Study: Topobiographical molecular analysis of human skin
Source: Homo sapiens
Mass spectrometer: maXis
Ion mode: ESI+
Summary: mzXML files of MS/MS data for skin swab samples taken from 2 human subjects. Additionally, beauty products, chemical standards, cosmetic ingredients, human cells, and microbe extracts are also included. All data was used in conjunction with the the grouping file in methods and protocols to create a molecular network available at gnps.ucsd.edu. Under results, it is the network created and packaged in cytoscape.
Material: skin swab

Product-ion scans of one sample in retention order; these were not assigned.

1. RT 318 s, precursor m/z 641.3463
```
91.0581 = 38.56
105.0671 = 57.15
129.0703 = 100.00
131.0876 = 55.71
157.1033 = 95.71
163.0769 = 54.29
199.1493 = 54.29
307.1815 = 45.71
365.1382 = 62.82
366.2257 = 38.56
373.1985 = 38.56
397.2490 = 40.00
479.3100 = 45.71
508.2491 = 38.56
581.2556 = 45.71
603.3892 = 45.71
605.3247 = 48.56
639.3317 = 68.59
```

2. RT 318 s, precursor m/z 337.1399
```
99.0819 = 8.01
111.0813 = 10.30
114.9959 = 8.78
121.1011 = 8.01
135.0103 = 9.16
156.0652 = 8.78
193.1135 = 8.78
196.8735 = 8.01
198.0497 = 8.01
199.0695 = 8.78
209.1064 = 8.40
237.1670 = 9.92
239.0476 = 9.16
248.1235 = 9.92
255.9893 = 8.78
277.2027 = 11.07
301.2054 = 13.36
335.2184 = 100.00
```

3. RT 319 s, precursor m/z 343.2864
```
105.0330 = 49.27
123.1146 = 6.01
127.1130 = 5.29
139.1184 = 5.53
143.1030 = 5.77
163.0751 = 100.00
164.0783 = 13.46
200.1086 = 6.01
223.1043 = 5.29
239.1305 = 6.25
240.2388 = 9.61
289.1764 = 9.38
307.1859 = 7.93
322.1765 = 5.77
325.2013 = 7.45
326.2296 = 6.25
327.2100 = 5.77
332.1882 = 5.77
```

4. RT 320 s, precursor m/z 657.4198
```
97.1017 = 19.27
107.0854 = 13.85
125.0945 = 21.98
167.1095 = 15.36
227.1269 = 100.00
228.1269 = 16.56
343.2036 = 13.55
347.1818 = 20.18
397.2240 = 59.62
415.2329 = 69.58
416.2355 = 19.58
451.2359 = 16.56
469.2429 = 90.04
470.2469 = 36.13
621.3283 = 29.52
639.3392 = 56.35
640.3424 = 29.22
641.3586 = 15.97
```

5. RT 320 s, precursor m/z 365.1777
```
101.0548 = 58.13
105.0366 = 76.75
163.0692 = 65.12
179.1875 = 55.81
189.1645 = 48.84
193.0067 = 48.84
195.1393 = 48.84
197.1246 = 62.81
199.0722 = 53.47
211.0957 = 100.00
221.0925 = 51.16
237.0965 = 58.13
243.1025 = 55.81
247.2036 = 48.84
249.1078 = 53.47
317.1715 = 72.06
333.1929 = 55.81
363.2173 = 88.37
```

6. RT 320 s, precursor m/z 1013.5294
```
117.0682 = 51.32
129.0684 = 35.53
131.0833 = 36.84
145.1051 = 50.00
277.1530 = 38.16
326.1967 = 36.84
331.2024 = 39.47
378.1541 = 39.47
391.2269 = 46.05
533.2474 = 100.00
534.2567 = 39.47
593.2709 = 88.16
653.2873 = 61.84
698.2975 = 43.42
713.3124 = 76.32
773.3409 = 57.89
833.3542 = 77.63
1011.4432 = 43.42
```

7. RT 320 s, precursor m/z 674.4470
```
105.0347 = 20.94
125.0959 = 15.89
149.0570 = 15.50
163.0735 = 34.11
227.1250 = 30.22
315.1188 = 21.70
337.1036 = 20.15
343.1469 = 24.41
365.1368 = 100.00
398.2183 = 15.11
415.2365 = 23.65
416.2500 = 14.34
451.2321 = 19.38
451.3207 = 13.95
469.2391 = 19.76
621.3264 = 23.25
657.3419 = 15.89
672.4905 = 15.11
```

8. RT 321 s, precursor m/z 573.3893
```
125.0954 = 5.29
149.0564 = 5.55
227.1279 = 9.22
261.1095 = 34.16
262.1117 = 4.47
333.2037 = 4.06
337.1035 = 100.00
338.1071 = 14.90
365.1332 = 8.81
369.2336 = 5.69
378.1309 = 4.47
385.2232 = 6.37
399.2412 = 4.61
415.2311 = 6.10
445.1747 = 4.06
555.3216 = 14.90
557.3367 = 6.51
559.3356 = 4.47
```

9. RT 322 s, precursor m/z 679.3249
```
111.0812 = 8.06
133.1042 = 8.06
149.0602 = 12.59
217.0727 = 8.39
226.1378 = 8.71
227.0656 = 8.71
256.1133 = 10.32
259.0905 = 8.71
285.0429 = 8.71
306.1334 = 9.03
337.1043 = 49.02
338.1055 = 14.84
365.1375 = 100.00
366.1403 = 34.20
372.2619 = 8.39
523.6938 = 8.71
573.3419 = 9.68
646.3934 = 8.39
```

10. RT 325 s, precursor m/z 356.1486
```
105.0334 = 13.06
122.1062 = 2.08
139.1065 = 2.08
149.0593 = 100.00
150.0596 = 4.23
179.0010 = 2.01
189.0630 = 2.01
197.0132 = 3.41
208.0522 = 2.01
215.0232 = 4.38
227.0952 = 2.01
311.0750 = 2.45
321.2418 = 2.15
```

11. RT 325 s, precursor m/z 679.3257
```
101.0626 = 2.87
121.1020 = 2.87
153.1257 = 2.87
159.1012 = 3.42
191.8535 = 2.98
223.1325 = 3.86
337.1034 = 51.71
338.1036 = 14.77
339.1076 = 5.29
365.1346 = 100.00
365.2304 = 4.52
366.1375 = 26.03
367.1449 = 9.37
443.0874 = 3.31
477.2438 = 3.53
515.2130 = 3.64
677.3711 = 3.64
677.4680 = 5.07
```

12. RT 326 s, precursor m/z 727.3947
```
105.0345 = 25.00
117.0714 = 22.07
143.0875 = 22.79
183.1164 = 20.58
184.1185 = 27.21
225.1616 = 100.00
239.1766 = 27.93
337.1015 = 22.79
405.1375 = 22.07
411.2398 = 49.27
412.1831 = 25.74
412.2408 = 33.82
416.0638 = 21.32
434.0721 = 59.56
645.3117 = 21.32
646.3229 = 34.57
725.3892 = 24.26
725.4081 = 33.82
```

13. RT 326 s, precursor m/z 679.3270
```
176.0633 = 2.18
179.1076 = 2.18
287.0771 = 2.11
337.1046 = 30.57
338.1070 = 15.36
339.1052 = 3.01
361.2323 = 2.03
365.1363 = 100.00
366.1401 = 21.77
367.1445 = 3.31
367.2206 = 2.41
568.8041 = 2.03
659.4360 = 2.11
679.3367 = 3.84
```

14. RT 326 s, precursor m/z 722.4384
```
91.0523 = 21.98
105.0704 = 16.31
117.0695 = 15.25
141.0684 = 16.66
145.1026 = 14.89
183.1197 = 14.89
197.1295 = 15.60
225.1622 = 37.60
285.1855 = 39.01
345.2052 = 41.14
346.2114 = 27.66
405.2246 = 26.59
406.2249 = 14.89
411.2412 = 19.15
465.2407 = 16.66
645.3098 = 100.00
646.3107 = 36.52
647.3129 = 15.95
```

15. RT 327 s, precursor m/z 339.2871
```
105.0330 = 3.64
337.1051 = 100.00
```

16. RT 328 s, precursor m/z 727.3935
```
107.0862 = 21.48
109.0642 = 27.01
117.0711 = 21.48
130.0755 = 27.01
133.1029 = 22.71
143.0848 = 25.15
155.0856 = 27.01
169.1000 = 29.45
170.1051 = 20.24
183.1202 = 21.48
225.1646 = 100.00
226.1697 = 27.62
285.1863 = 20.87
287.1953 = 26.37
416.0599 = 27.62
427.2002 = 19.63
434.0728 = 28.84
487.2327 = 41.12
```

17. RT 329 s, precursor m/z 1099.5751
```
181.1004 = 53.01
183.1145 = 55.44
219.1194 = 50.63
233.1424 = 50.63
417.2455 = 62.68
620.2905 = 50.63
679.3082 = 78.33
739.3274 = 88.00
740.3293 = 85.57
799.3517 = 91.59
800.3549 = 56.66
859.3732 = 100.00
919.3937 = 96.40
920.4017 = 69.92
979.4132 = 66.28
980.4191 = 60.25
1040.4207 = 68.71
1095.5040 = 94.02
```

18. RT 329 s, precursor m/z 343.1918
```
105.0337 = 43.46
106.0344 = 14.01
111.0833 = 5.14
131.0865 = 5.61
149.0582 = 5.14
153.0914 = 5.14
155.1152 = 5.84
163.0751 = 100.00
164.0745 = 9.81
210.1166 = 5.84
237.1791 = 5.14
248.1735 = 6.08
275.1573 = 5.14
292.1456 = 6.08
299.0435 = 5.14
305.1531 = 5.84
307.2639 = 9.81
309.2095 = 5.14
```

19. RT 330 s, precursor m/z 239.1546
```
95.0857 = 6.06
97.1048 = 7.17
105.0333 = 56.20
106.0347 = 17.36
119.1106 = 8.54
123.0448 = 5.79
163.0735 = 100.00
163.1098 = 6.34
164.0785 = 11.02
196.1404 = 5.23
215.0824 = 6.34
219.1350 = 6.06
221.1136 = 6.61
221.1930 = 5.51
223.1732 = 4.41
229.0742 = 6.61
237.1117 = 10.19
```

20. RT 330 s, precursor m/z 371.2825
```
97.0997 = 18.96
105.0322 = 15.51
111.0804 = 15.51
115.0747 = 16.09
125.0949 = 49.41
127.1106 = 47.13
132.8268 = 17.82
137.0996 = 14.37
171.0994 = 100.00
172.1005 = 23.56
189.1104 = 68.38
203.1292 = 16.09
227.1271 = 63.23
231.0917 = 16.09
237.1056 = 16.09
257.1005 = 30.46
304.0981 = 16.67
369.3290 = 14.94
```

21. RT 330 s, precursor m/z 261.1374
```
113.0935 = 61.28
121.1043 = 100.00
128.0652 = 90.33
129.0661 = 77.44
134.1084 = 83.89
139.0738 = 61.28
161.1301 = 67.72
173.1263 = 61.28
183.1049 = 61.28
194.0853 = 67.72
203.0584 = 80.66
203.1791 = 58.06
204.1421 = 64.50
218.9366 = 80.66
220.1238 = 70.95
223.1310 = 70.95
229.0741 = 70.95
259.1224 = 64.50
```

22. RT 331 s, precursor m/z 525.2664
```
131.0796 = 46.32
150.0659 = 53.73
203.1803 = 55.59
249.1799 = 75.95
267.0423 = 46.32
269.1811 = 48.18
281.2456 = 59.27
291.1880 = 48.18
329.2595 = 48.18
334.1624 = 50.00
353.1978 = 53.73
360.2697 = 88.91
361.2769 = 59.27
442.0547 = 50.00
471.3575 = 55.59
487.3378 = 72.23
507.3701 = 100.00
523.3651 = 48.18
```

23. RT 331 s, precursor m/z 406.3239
```
125.0947 = 8.51
127.1107 = 5.22
145.1050 = 5.22
153.0938 = 5.42
171.1001 = 8.12
189.1124 = 6.19
201.1482 = 29.59
227.1272 = 37.72
228.1285 = 8.32
245.1378 = 28.44
246.1407 = 7.74
289.9646 = 4.84
307.2648 = 4.64
327.2495 = 4.64
371.2413 = 100.00
372.2442 = 20.12
373.2527 = 7.16
389.2648 = 5.22
```

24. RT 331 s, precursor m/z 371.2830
```
97.0996 = 15.35
101.0629 = 13.06
109.0995 = 25.00
125.0950 = 76.13
127.1104 = 100.00
129.1176 = 14.21
143.1063 = 21.02
145.0764 = 13.06
145.0980 = 16.48
153.0916 = 13.64
161.8985 = 13.64
171.1014 = 85.27
189.1125 = 65.37
197.1192 = 14.77
212.0912 = 15.35
227.0567 = 13.64
227.1276 = 30.70
252.1043 = 14.77
```

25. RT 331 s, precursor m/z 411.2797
```
99.0443 = 70.62
110.0611 = 67.66
119.0920 = 79.41
123.0772 = 73.53
133.1043 = 67.66
143.0718 = 97.09
179.1025 = 70.62
180.0109 = 70.62
211.0891 = 79.41
236.1761 = 64.69
243.2125 = 64.69
331.2253 = 70.62
351.2098 = 67.66
361.2560 = 100.00
382.3026 = 70.62
393.7578 = 67.66
398.2206 = 70.62
409.0934 = 73.53
```

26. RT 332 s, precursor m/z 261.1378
```
92.0588 = 59.48
124.1183 = 75.68
129.0708 = 59.48
141.9587 = 78.39
149.1347 = 62.19
152.0576 = 75.68
196.8764 = 64.84
198.0694 = 62.19
203.1777 = 100.00
211.1556 = 64.84
227.1616 = 54.06
232.1026 = 70.26
243.2373 = 67.55
259.1081 = 43.25
```

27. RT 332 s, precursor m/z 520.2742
```
99.0415 = 13.90
105.0328 = 37.62
149.0592 = 100.00
150.0606 = 26.10
163.0768 = 30.18
164.0820 = 10.17
168.1040 = 9.83
177.1124 = 9.16
183.1454 = 9.83
193.0849 = 50.49
194.0878 = 22.38
239.1614 = 9.49
252.1326 = 9.83
293.1021 = 70.51
294.1071 = 19.67
337.1294 = 30.86
338.1306 = 9.49
369.1413 = 10.51
```

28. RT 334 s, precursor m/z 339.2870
```
105.0334 = 3.72
142.9813 = 3.23
146.9863 = 3.23
161.0620 = 2.48
163.0788 = 11.79
166.0941 = 2.48
167.1438 = 2.48
175.1176 = 2.36
189.1371 = 3.60
219.0161 = 2.85
221.1516 = 2.85
241.1392 = 2.61
256.1291 = 3.35
262.2265 = 2.73
294.0176 = 2.98
303.2240 = 3.10
337.1059 = 100.00
337.2336 = 8.94
```

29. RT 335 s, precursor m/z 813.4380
```
91.0532 = 56.38
129.0694 = 100.00
181.1017 = 60.57
183.1166 = 42.27
192.1486 = 39.45
194.1021 = 38.04
231.0798 = 38.04
251.1800 = 87.37
252.1818 = 38.04
265.1420 = 43.69
311.1988 = 46.49
422.7492 = 47.90
432.2491 = 47.90
513.2529 = 45.08
733.3356 = 50.73
763.3052 = 52.14
810.3358 = 60.57
811.4503 = 46.49
```

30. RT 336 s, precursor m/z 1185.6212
```
105.0692 = 36.43
171.1168 = 37.21
443.2575 = 45.74
503.2750 = 55.06
765.3480 = 72.11
825.3635 = 75.98
826.3729 = 38.76
885.3860 = 89.96
886.3911 = 37.21
945.4144 = 48.05
946.4202 = 44.18
1005.4318 = 100.00
1006.4326 = 72.11
1065.4424 = 93.78
1066.4418 = 65.14
1125.4685 = 69.00
1126.4690 = 34.10
1181.5377 = 52.71
```

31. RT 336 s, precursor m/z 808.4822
```
91.0552 = 15.83
117.0700 = 29.59
119.0854 = 15.42
129.0723 = 25.83
145.1020 = 15.00
155.0851 = 25.83
167.0842 = 33.33
195.1182 = 25.83
251.1783 = 41.26
311.1950 = 23.33
371.2206 = 21.67
431.2438 = 54.15
449.2549 = 14.59
491.2617 = 36.25
671.3188 = 39.58
731.3444 = 100.00
732.3539 = 47.09
733.3525 = 17.08
```

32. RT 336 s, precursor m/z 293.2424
```
127.1098 = 39.29
147.1174 = 39.29
151.1112 = 89.25
152.1164 = 42.86
157.0951 = 41.06
179.1450 = 39.29
187.1546 = 46.43
214.8726 = 41.06
215.0271 = 62.48
224.1343 = 41.06
225.1314 = 50.00
229.0773 = 42.86
244.1062 = 53.57
245.1884 = 39.29
250.1854 = 41.06
275.1982 = 100.00
276.1742 = 44.63
291.1868 = 57.14
```

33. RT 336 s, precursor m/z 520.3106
```
105.0313 = 22.13
107.0389 = 6.93
117.0899 = 24.27
131.0843 = 6.93
151.0199 = 6.93
163.0755 = 100.00
164.0811 = 19.74
191.1413 = 6.67
203.1124 = 8.00
221.1137 = 16.00
265.1050 = 22.40
312.0723 = 7.20
323.1419 = 7.20
324.1460 = 10.40
384.2291 = 7.20
469.3451 = 6.93
503.2281 = 9.60
517.3115 = 9.06
```

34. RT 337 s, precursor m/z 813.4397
```
119.0853 = 57.52
133.0974 = 64.38
141.0695 = 50.66
143.0872 = 54.77
167.0874 = 47.95
180.0989 = 62.98
181.1002 = 94.49
182.1087 = 54.77
183.1142 = 50.66
193.1239 = 56.16
195.1160 = 80.81
227.1320 = 53.41
251.1823 = 100.00
252.1840 = 46.55
311.1977 = 100.00
393.2008 = 75.31
573.2560 = 58.87
633.2878 = 68.49
```

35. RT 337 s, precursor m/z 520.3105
```
105.0335 = 26.25
117.0904 = 13.04
149.0230 = 6.89
163.0747 = 100.00
164.0789 = 14.34
192.1266 = 6.33
207.0625 = 6.70
221.1170 = 21.23
239.1311 = 6.89
252.1440 = 9.87
265.1034 = 6.52
323.1418 = 6.70
447.3000 = 7.07
503.3653 = 7.82
507.5009 = 7.07
517.2536 = 6.89
517.3798 = 7.07
518.3141 = 10.80
```

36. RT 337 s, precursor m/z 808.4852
```
91.0546 = 53.79
105.0707 = 50.43
121.1007 = 32.78
131.0822 = 42.01
133.1033 = 36.14
147.0805 = 37.82
171.1195 = 40.34
185.1338 = 30.27
209.1320 = 68.92
251.1772 = 56.31
252.1940 = 38.66
311.1975 = 32.78
371.2198 = 34.46
431.2411 = 91.61
432.2428 = 47.08
671.3246 = 30.27
731.3515 = 100.00
732.3553 = 72.28
```

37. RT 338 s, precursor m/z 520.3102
```
104.1041 = 6.98
105.0327 = 25.00
117.0908 = 39.77
118.0940 = 8.93
124.9984 = 5.84
149.0935 = 6.33
163.0753 = 100.00
164.0753 = 10.71
184.0706 = 6.01
207.0648 = 8.12
207.1131 = 6.49
221.1183 = 17.21
265.1081 = 7.46
323.1502 = 11.36
369.1317 = 13.79
502.3219 = 7.79
503.2280 = 10.06
517.2705 = 7.14
```

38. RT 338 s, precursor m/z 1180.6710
```
117.0710 = 56.63
131.0858 = 68.66
193.0990 = 73.49
195.1145 = 49.40
205.1024 = 68.66
207.1131 = 72.30
219.1121 = 56.63
231.1115 = 48.18
245.1307 = 51.79
503.2747 = 100.00
765.3477 = 60.24
825.3727 = 66.27
885.3848 = 86.75
945.4096 = 72.30
1005.4324 = 89.13
1065.4506 = 84.30
1125.4705 = 67.46
1126.4974 = 65.07
```

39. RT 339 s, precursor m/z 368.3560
```
105.0325 = 10.09
106.0852 = 11.35
131.0820 = 10.92
137.1277 = 10.92
162.1008 = 10.09
167.9880 = 10.09
179.1396 = 10.09
181.1189 = 10.50
237.1088 = 10.09
260.0804 = 11.77
271.1649 = 10.50
277.2164 = 23.95
307.2610 = 76.08
308.2672 = 18.91
312.1530 = 10.09
321.7307 = 10.50
351.2492 = 15.97
366.1398 = 100.00
```

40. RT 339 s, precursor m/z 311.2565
```
105.0305 = 10.97
105.0733 = 9.70
108.0533 = 9.28
127.1144 = 11.82
135.0819 = 10.13
141.0858 = 9.70
149.0567 = 16.88
151.0052 = 9.70
175.1492 = 11.40
193.1334 = 15.61
199.0638 = 10.97
215.1233 = 10.13
275.2010 = 17.30
291.2034 = 10.13
292.1696 = 10.13
293.2096 = 100.00
294.2198 = 18.14
309.2248 = 10.55
```

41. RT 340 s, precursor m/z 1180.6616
```
131.0868 = 54.26
135.0773 = 43.60
147.0828 = 61.67
155.0841 = 40.42
173.0976 = 40.42
195.1193 = 44.67
219.1192 = 48.93
221.1304 = 61.67
326.2063 = 52.11
401.2486 = 45.74
443.2588 = 42.53
503.2791 = 71.28
563.2979 = 51.04
885.3892 = 51.04
945.4072 = 89.35
1005.4390 = 44.67
1065.4640 = 100.00
1066.4608 = 52.11
```

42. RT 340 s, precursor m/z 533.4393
```
97.1206 = 19.86
125.0992 = 17.73
127.0759 = 18.44
153.1308 = 16.31
179.1050 = 24.11
227.1225 = 17.01
240.2017 = 16.31
263.1643 = 17.01
274.1919 = 16.31
301.1704 = 17.73
310.2450 = 16.31
337.2042 = 17.73
416.1648 = 17.01
471.3170 = 17.01
517.3074 = 19.86
530.3539 = 32.62
531.2734 = 26.94
531.3635 = 100.00
```

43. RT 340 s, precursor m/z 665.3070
```
122.1041 = 5.40
125.0546 = 4.98
149.0957 = 8.51
158.9896 = 5.19
164.0811 = 6.02
237.1668 = 5.19
330.1800 = 5.40
337.1054 = 43.58
337.1638 = 5.81
338.1082 = 17.02
339.1123 = 6.23
351.1203 = 100.00
352.1244 = 28.42
353.1241 = 11.83
374.2013 = 5.60
391.1853 = 4.98
469.1394 = 5.81
568.3917 = 5.60
```

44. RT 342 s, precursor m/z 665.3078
```
151.9864 = 4.79
183.1156 = 4.79
188.1185 = 4.79
199.1635 = 5.39
317.1714 = 4.79
337.1047 = 62.89
338.1094 = 27.34
339.1120 = 7.18
351.1205 = 100.00
352.1231 = 23.75
353.1248 = 7.59
360.2007 = 4.99
367.1772 = 5.19
528.7148 = 5.19
533.2963 = 6.38
553.2733 = 4.99
610.3751 = 6.59
663.3807 = 8.78
```

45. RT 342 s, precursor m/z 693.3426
```
106.0353 = 5.22
176.1108 = 5.44
274.1160 = 5.90
321.1139 = 5.44
351.1182 = 62.79
352.1233 = 11.34
353.1266 = 5.44
357.8951 = 5.22
365.0772 = 5.44
365.1357 = 100.00
366.1353 = 27.66
380.0662 = 5.67
381.2283 = 7.03
411.2323 = 6.12
448.1326 = 6.35
452.2371 = 6.12
540.3211 = 5.90
691.3862 = 6.12
```

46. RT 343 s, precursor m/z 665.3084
```
106.0701 = 7.18
125.1080 = 6.61
223.1251 = 7.18
232.9694 = 6.90
233.1576 = 6.90
250.2481 = 7.47
254.1380 = 6.90
269.1584 = 7.47
272.2205 = 7.76
306.1890 = 6.90
337.1047 = 76.42
338.1062 = 11.78
351.1191 = 100.00
352.1263 = 17.53
428.6971 = 7.76
433.2125 = 7.76
465.3319 = 7.18
663.3511 = 7.18
```

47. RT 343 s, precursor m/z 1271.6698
```
207.1195 = 38.03
259.1481 = 35.91
409.2468 = 35.91
469.2712 = 43.66
791.3608 = 37.31
911.4026 = 55.63
971.4252 = 50.68
972.4274 = 35.91
1031.4430 = 43.66
1032.4529 = 43.66
1091.4664 = 68.97
1092.4688 = 61.23
1151.4812 = 100.00
1152.4934 = 75.34
1211.5111 = 96.43
1212.5112 = 66.89
1267.5782 = 50.00
1268.5753 = 34.48
```

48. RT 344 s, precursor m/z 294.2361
```
112.0389 = 38.17
125.1081 = 34.21
131.0797 = 28.96
135.1119 = 27.64
175.1098 = 27.64
201.1648 = 27.64
209.1294 = 28.96
213.1624 = 27.64
220.1977 = 28.96
224.1302 = 30.28
233.1465 = 36.85
253.1502 = 43.43
265.2099 = 34.21
275.2005 = 48.71
276.1576 = 31.57
276.2138 = 30.28
277.2137 = 100.00
279.2322 = 28.96
```

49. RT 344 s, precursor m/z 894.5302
```
95.0870 = 30.47
119.0858 = 23.33
155.0870 = 30.47
183.1179 = 31.42
193.1003 = 27.12
195.1209 = 22.85
236.1535 = 27.60
248.1535 = 24.28
277.1934 = 50.45
337.2154 = 30.00
397.2362 = 31.42
457.2590 = 30.47
517.2811 = 37.14
578.3044 = 27.60
624.2870 = 31.89
758.3566 = 23.80
817.3857 = 100.00
818.3873 = 67.59
```

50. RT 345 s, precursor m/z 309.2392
```
123.0438 = 9.64
124.0506 = 3.80
125.0614 = 3.50
128.0721 = 3.65
129.0911 = 3.36
135.0797 = 3.65
149.0935 = 3.36
189.0853 = 3.65
193.1223 = 100.00
194.1256 = 27.59
206.0072 = 3.65
213.0986 = 3.94
215.0213 = 3.80
241.1457 = 4.38
252.1674 = 3.36
274.1032 = 3.50
291.1935 = 10.22
307.1850 = 3.36
```

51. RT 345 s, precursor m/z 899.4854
```
105.0687 = 38.54
121.1003 = 57.84
133.1020 = 54.21
155.0843 = 45.77
197.1318 = 43.37
198.1421 = 50.59
206.1071 = 44.57
209.1339 = 71.06
221.1339 = 49.37
222.1404 = 48.19
223.1520 = 38.54
277.1938 = 86.73
337.2166 = 100.00
419.2180 = 43.37
479.2429 = 81.93
599.2885 = 50.59
720.3180 = 44.57
881.4980 = 40.96
```

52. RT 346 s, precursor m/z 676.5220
```
105.0325 = 4.77
163.0756 = 7.95
173.1395 = 3.90
287.1918 = 3.76
315.1258 = 5.20
336.9596 = 3.61
337.1050 = 29.05
338.1097 = 11.71
343.1478 = 5.49
365.1343 = 100.00
365.2809 = 3.61
366.1381 = 20.23
557.2230 = 3.76
558.2371 = 3.61
639.4086 = 3.61
670.3486 = 3.61
673.4627 = 6.07
674.4988 = 4.34
```

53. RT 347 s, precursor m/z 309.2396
```
109.1024 = 4.30
135.0816 = 7.78
151.1117 = 6.87
153.0902 = 19.93
163.0755 = 10.25
165.0903 = 17.61
171.1022 = 4.80
177.1281 = 3.81
179.1103 = 4.80
189.1142 = 4.38
245.1908 = 13.89
263.1992 = 19.36
264.2016 = 3.97
273.1840 = 12.57
291.1948 = 100.00
292.1997 = 20.68
293.1989 = 7.20
307.0930 = 15.97
```

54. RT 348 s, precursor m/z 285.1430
```
98.9829 = 5.17
105.0330 = 24.63
135.1188 = 4.43
160.9863 = 4.68
163.0751 = 100.00
164.0780 = 8.37
165.0887 = 4.93
165.1257 = 5.42
177.1255 = 5.66
189.1917 = 5.17
193.1916 = 5.17
201.8646 = 4.68
217.0374 = 4.93
217.1968 = 5.66
235.2136 = 5.91
251.1927 = 4.93
271.2255 = 10.84
283.1460 = 4.68
```

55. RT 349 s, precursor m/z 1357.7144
```
615.3234 = 13.99
997.4410 = 19.67
998.4417 = 17.00
1057.4491 = 20.33
1117.4919 = 35.34
1177.5085 = 63.34
1178.4927 = 18.00
1179.5208 = 19.34
1237.5227 = 46.99
1238.5247 = 37.34
1239.5326 = 13.66
1297.5452 = 100.00
1298.5498 = 52.31
1299.5566 = 14.66
1300.5685 = 25.00
1353.6199 = 27.66
1354.6195 = 21.00
1355.6321 = 18.00
```

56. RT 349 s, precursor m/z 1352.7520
```
117.0668 = 31.50
193.1050 = 30.71
195.1154 = 46.46
217.1012 = 31.50
261.1599 = 34.64
309.1568 = 37.82
495.2872 = 43.32
675.3736 = 36.24
676.3503 = 41.75
735.3816 = 43.32
997.4388 = 33.86
1117.4922 = 40.17
1177.4988 = 94.50
1178.5007 = 35.43
1237.5223 = 62.21
1238.5193 = 45.68
1297.5444 = 81.92
1298.5482 = 100.00
```

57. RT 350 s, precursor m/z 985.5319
```
119.0846 = 45.95
129.0729 = 39.19
131.0858 = 52.70
165.0696 = 58.11
169.1004 = 41.89
193.1005 = 54.05
195.1189 = 40.54
203.1407 = 44.59
247.1518 = 47.30
249.1140 = 40.54
261.1632 = 47.30
303.2054 = 55.41
363.2265 = 63.51
423.2480 = 48.65
745.3543 = 41.89
805.3600 = 100.00
947.5151 = 47.30
982.5732 = 40.54
```

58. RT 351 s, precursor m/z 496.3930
```
104.1079 = 65.70
120.0847 = 25.26
125.0000 = 100.00
167.1027 = 24.25
184.0727 = 44.46
185.0741 = 41.44
209.1180 = 24.25
242.0911 = 30.32
261.1101 = 24.25
265.1872 = 27.28
285.1972 = 24.25
337.1004 = 29.31
360.6991 = 26.28
366.6974 = 24.25
436.3133 = 25.26
478.3329 = 36.36
483.2789 = 25.26
487.2820 = 25.26
```

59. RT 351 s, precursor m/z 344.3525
```
91.0523 = 5.34
105.0332 = 62.11
105.0651 = 6.36
106.0341 = 5.85
106.0865 = 5.60
117.0647 = 5.60
156.0974 = 5.60
163.0758 = 100.00
164.0790 = 17.05
173.1316 = 5.85
221.2285 = 5.34
240.2386 = 5.85
248.2205 = 5.34
257.1292 = 5.60
264.1618 = 6.62
283.2651 = 18.84
284.2653 = 5.60
326.2145 = 5.60
```

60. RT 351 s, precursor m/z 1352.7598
```
105.0671 = 61.10
117.0690 = 59.99
219.1407 = 52.21
227.1434 = 47.75
231.1340 = 55.53
249.1611 = 39.99
283.1395 = 50.00
435.2694 = 43.33
514.3065 = 52.21
555.3068 = 50.00
615.3288 = 55.53
676.3608 = 53.32
1117.4799 = 83.29
1177.5067 = 44.43
1178.5221 = 47.75
1237.5370 = 100.00
1297.5475 = 97.79
1298.5607 = 91.07
```

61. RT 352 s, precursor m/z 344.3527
```
105.0323 = 28.96
106.0359 = 7.79
106.0799 = 5.57
135.0471 = 4.90
155.0994 = 5.12
160.9534 = 5.12
163.0748 = 100.00
164.0791 = 8.91
165.0797 = 5.12
168.0961 = 5.12
169.1236 = 5.57
217.1223 = 5.12
244.1401 = 5.35
261.1264 = 5.12
283.2599 = 9.58
342.2315 = 5.79
342.2573 = 4.90
342.6877 = 5.12
```

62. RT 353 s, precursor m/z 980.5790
```
95.0857 = 50.82
123.0815 = 74.61
131.0863 = 60.31
141.0674 = 100.00
143.0829 = 53.99
183.1169 = 50.82
197.1290 = 50.82
198.1391 = 66.68
207.1172 = 71.45
219.1170 = 68.28
233.1365 = 61.91
247.1465 = 52.38
363.2308 = 58.75
625.2954 = 79.38
685.3300 = 90.47
805.3658 = 52.38
903.4181 = 95.23
904.4232 = 66.68
```

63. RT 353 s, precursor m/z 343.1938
```
105.0334 = 57.57
106.0370 = 2.67
140.1497 = 2.55
149.0580 = 2.79
163.0752 = 100.00
164.0794 = 12.24
202.1076 = 2.79
207.1987 = 2.79
209.0602 = 3.64
217.1956 = 2.67
224.1478 = 3.15
229.0260 = 2.55
235.1960 = 4.61
240.2344 = 4.49
243.1347 = 3.27
287.1209 = 3.27
297.3029 = 2.79
311.1490 = 2.91
```

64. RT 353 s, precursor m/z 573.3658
```
98.9851 = 10.86
165.1295 = 8.64
193.1198 = 10.86
233.0772 = 21.17
243.1564 = 10.31
245.1414 = 9.19
261.1118 = 23.12
313.2752 = 100.00
314.2739 = 22.56
317.0651 = 8.07
335.0755 = 8.91
337.1070 = 41.24
337.2003 = 10.58
365.1357 = 64.06
393.2424 = 9.47
427.6602 = 7.52
537.3329 = 13.09
555.2853 = 10.86
```

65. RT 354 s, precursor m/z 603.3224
```
105.0304 = 7.78
118.0822 = 4.63
123.0837 = 4.82
157.0925 = 5.37
163.0758 = 7.04
227.1263 = 7.41
261.1084 = 100.00
262.1097 = 18.15
286.0977 = 5.18
327.2782 = 4.44
365.1360 = 80.91
366.1386 = 25.73
367.1396 = 6.48
410.2075 = 7.04
430.2111 = 5.18
434.2134 = 7.41
471.2778 = 4.82
569.3157 = 5.55
```

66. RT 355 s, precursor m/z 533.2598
```
105.0333 = 13.76
163.0753 = 9.81
164.0792 = 2.24
362.1277 = 100.00
363.1313 = 9.97
364.1261 = 4.21
399.1120 = 2.40
503.1383 = 31.88
504.1411 = 6.18
521.1478 = 2.64
```

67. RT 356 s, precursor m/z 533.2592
```
105.0336 = 10.19
213.1100 = 6.97
217.1095 = 6.97
217.1459 = 8.04
227.1273 = 10.19
278.1865 = 10.99
356.1709 = 7.78
362.1281 = 100.00
363.1275 = 20.10
365.1723 = 6.70
381.1019 = 7.78
387.1690 = 9.38
477.3181 = 8.31
503.1411 = 13.94
504.1351 = 8.85
529.7761 = 12.34
531.2958 = 8.85
531.3592 = 25.73
```

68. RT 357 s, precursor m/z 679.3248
```
133.0858 = 3.03
337.1046 = 100.00
337.1993 = 2.23
338.1073 = 24.69
339.1107 = 4.46
365.1361 = 89.65
366.1391 = 23.39
367.1432 = 4.70
501.2403 = 2.41
676.3976 = 2.85
677.3415 = 2.35
```

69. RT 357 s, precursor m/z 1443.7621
```
117.0668 = 24.82
170.9566 = 21.28
257.1334 = 27.65
283.0724 = 22.70
521.3071 = 21.28
641.3400 = 21.28
1143.5072 = 38.30
1203.5179 = 39.71
1204.5172 = 29.06
1263.5354 = 61.68
1264.5397 = 51.05
1323.5757 = 21.99
1324.5586 = 42.56
1383.5834 = 100.00
1384.5969 = 62.41
1385.5861 = 39.01
1386.5934 = 24.11
1439.6537 = 24.11
```

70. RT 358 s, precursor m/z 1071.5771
```
93.0705 = 53.60
117.0706 = 44.32
119.0824 = 52.57
129.0679 = 56.71
173.1297 = 45.36
249.1610 = 62.88
330.2330 = 64.96
389.2465 = 97.93
449.2672 = 71.12
591.2890 = 51.53
651.2990 = 83.51
711.3391 = 100.00
771.3663 = 75.22
831.3728 = 100.00
891.4103 = 50.52
952.4219 = 45.36
1067.5052 = 55.68
1068.5281 = 56.71
```

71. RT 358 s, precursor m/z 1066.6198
```
105.0690 = 49.34
117.0680 = 50.66
130.0754 = 51.94
155.0836 = 54.54
157.1032 = 70.15
171.1156 = 50.66
195.1134 = 72.72
196.1181 = 54.54
217.1027 = 54.54
231.1418 = 59.76
234.1330 = 76.66
260.1570 = 54.54
329.1655 = 50.66
329.2191 = 66.27
389.2486 = 81.85
390.2477 = 71.46
831.3745 = 81.85
989.4651 = 100.00
```

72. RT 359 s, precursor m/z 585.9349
```
102.0726 = 8.64
155.0934 = 7.50
233.1880 = 14.99
237.1514 = 7.20
277.2138 = 14.99
279.1953 = 7.78
363.1854 = 9.51
379.1133 = 8.64
451.2320 = 13.83
497.2553 = 8.07
529.2908 = 8.94
567.3538 = 8.64
574.8786 = 29.69
577.3625 = 12.10
583.3918 = 100.00
583.8906 = 51.32
584.2084 = 7.50
584.3934 = 24.78
```

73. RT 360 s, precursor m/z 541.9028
```
121.0629 = 16.12
133.0874 = 16.94
209.1522 = 15.70
227.1267 = 12.81
233.1865 = 20.67
261.1120 = 19.84
407.2007 = 18.18
453.3186 = 14.05
504.3459 = 14.87
509.3249 = 14.05
523.3701 = 13.63
530.8522 = 27.27
531.3550 = 40.07
531.8558 = 35.94
533.3367 = 26.85
539.3669 = 100.00
539.8692 = 47.12
540.3685 = 20.25
```

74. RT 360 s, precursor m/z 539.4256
```
97.1009 = 31.32
121.0618 = 40.94
135.0783 = 40.94
212.1127 = 31.32
259.1704 = 32.52
265.1634 = 33.72
277.2172 = 39.76
293.2068 = 46.99
433.3075 = 33.72
503.3373 = 46.99
505.3511 = 42.16
521.3076 = 34.94
521.3756 = 36.14
522.3294 = 38.54
524.3762 = 34.94
530.8503 = 100.00
531.3459 = 75.89
537.3391 = 32.52
```
